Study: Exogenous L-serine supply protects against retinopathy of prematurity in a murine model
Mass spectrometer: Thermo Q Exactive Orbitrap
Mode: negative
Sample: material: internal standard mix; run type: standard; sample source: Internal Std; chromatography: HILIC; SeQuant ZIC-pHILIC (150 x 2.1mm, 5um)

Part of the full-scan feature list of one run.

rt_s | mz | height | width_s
318 | 184.0694 | 1.1e4 | 12
318 | 183.0297 | 1.1e4 | 34
318 | 139.0691 | 1.1e4 | 19
318 | 145.0140 | 1.0e4 | 10
318 | 188.0644 | 9.6e3 | 11
318 | 90.5220 | 7.1e3 | 10
320 | 84.7022 | 1.5e4 | 31
320 | 281.1145 | 1.1e4 | 16
320 | 88.4889 | 8.6e3 | 8
321 | 161.8834 | 1.7e4 | 4
321 | 574.9087 | 7.9e3 | 14
321 | 240.0726 | 7.7e3 | 19
323 | 159.8852 | 3.4e4 | 8
324 | 198.8636 | 7.3e3 | 27
325 | 277.0004 | 1.1e4 | 24
325 | 243.8980 | 6.3e3 | 12
327 | 279.0835 | 9.6e3 | 23
328 | 210.9241 | 2.1e4 | 8
328 | 162.9384 | 1.4e4 | 13
329 | 152.9177 | 2.5e4 | 15
329 | 161.9120 | 2.1e4 | 11
329 | 299.8660 | 2.1e4 | 9
329 | 297.8655 | 1.8e4 | 9
329 | 236.0775 | 9.8e3 | 15
329 | 298.8672 | 9.5e3 | 8
329 | 235.9738 | 9.1e3 | 12
329 | 327.1897 | 7.2e3 | 9
329 | 252.0723 | 7.0e3 | 8
329 | 185.0647 | 6.9e3 | 11
329 | 226.0569 | 6.1e3 | 9
331 | 295.8656 | 1.1e4 | 5
331 | 168.0804 | 7.1e3 | 17
332 | 231.9422 | 2.7e4 | 12
332 | 339.9259 | 2.0e4 | 16
332 | 169.0538 | 2.0e4 | 12
332 | 267.8851 | 1.9e4 | 19
332 | 222.0618 | 1.6e4 | 17
332 | 296.8670 | 9.8e3 | 7
332 | 240.9008 | 9.6e3 | 12
332 | 100.6800 | 8.7e3 | 34
333 | 104.0162 | 3.5e4 | 17
333 | 120.9926 | 3.3e4 | 9
333 | 210.9243 | 3.0e4 | 9
333 | 265.8868 | 2.1e4 | 19
333 | 302.9172 | 1.7e4 | 9
333 | 393.9394 | 1.6e4 | 8
333 | 151.9830 | 1.5e4 | 11
333 | 78.3843 | 1.2e4 | 15
333 | 238.0568 | 1.1e4 | 9
333 | 410.1606 | 1.0e4 | 15
333 | 396.1449 | 9.5e3 | 17
333 | 76.9512 | 8.6e3 | 7
333 | 279.6663 | 7.8e3 | 36
335 | 84.7021 | 1.5e4 | 29
335 | 134.0414 | 1.2e4 | 72
335 | 277.9992 | 1.1e4 | 19
335 | 163.0973 | 1.1e4 | 17
335 | 137.9839 | 9.7e3 | 11
335 | 195.0873 | 8.4e3 | 24
335 | 293.0991 | 6.6e3 | 13
336 | 91.0445 | 7.7e3 | 17
336 | 256.1191 | 6.9e3 | 9
337 | 205.0828 | 8.1e3 | 21
339 | 110.0709 | 8.2e3 | 15
339 | 154.0396 | 6.9e3 | 22
339 | 191.1063 | 6.9e3 | 8
340 | 82.9528 | 8.5e3 | 11
340 | 157.0584 | 7.0e3 | 19
340 | 163.1113 | 6.8e3 | 21
341 | 87.0439 | 2.4e4 | 25
341 | 121.0279 | 1.5e4 | 11
341 | 127.8958 | 9.0e3 | 5
341 | 132.0296 | 6.8e3 | 20
341 | 76.9810 | 6.0e3 | 9
343 | 204.9989 | 3.6e4 | 278
343 | 107.0600 | 9.2e3 | 22
343 | 271.1301 | 5.5e3 | 8
344 | 232.1191 | 9.2e3 | 13
344 | 211.0804 | 9.0e3 | 26
344 | 265.1194 | 8.6e3 | 26
345 | 94.0286 | 3.4e4 | 13
345 | 153.0290 | 3.3e4 | 7
345 | 110.0233 | 3.1e4 | 7
345 | 84.0078 | 3.0e4 | 5
345 | 123.0297 | 2.8e4 | 11
345 | 135.0185 | 2.4e4 | 4
345 | 220.0826 | 2.0e4 | 9
345 | 136.0138 | 2.0e4 | 5
345 | 192.0876 | 2.0e4 | 42
345 | 128.0338 | 1.8e4 | 18
345 | 126.0657 | 1.7e4 | 4
345 | 75.0074 | 1.7e4 | 13
345 | 85.0394 | 1.6e4 | 22
345 | 74.0235 | 1.6e4 | 11
345 | 141.0654 | 1.6e4 | 84
345 | 96.0190 | 1.5e4 | 25
345 | 256.0676 | 1.4e4 | 20
345 | 132.0302 | 1.4e4 | 12
345 | 162.0294 | 1.3e4 | 32
345 | 189.0403 | 1.3e4 | 20
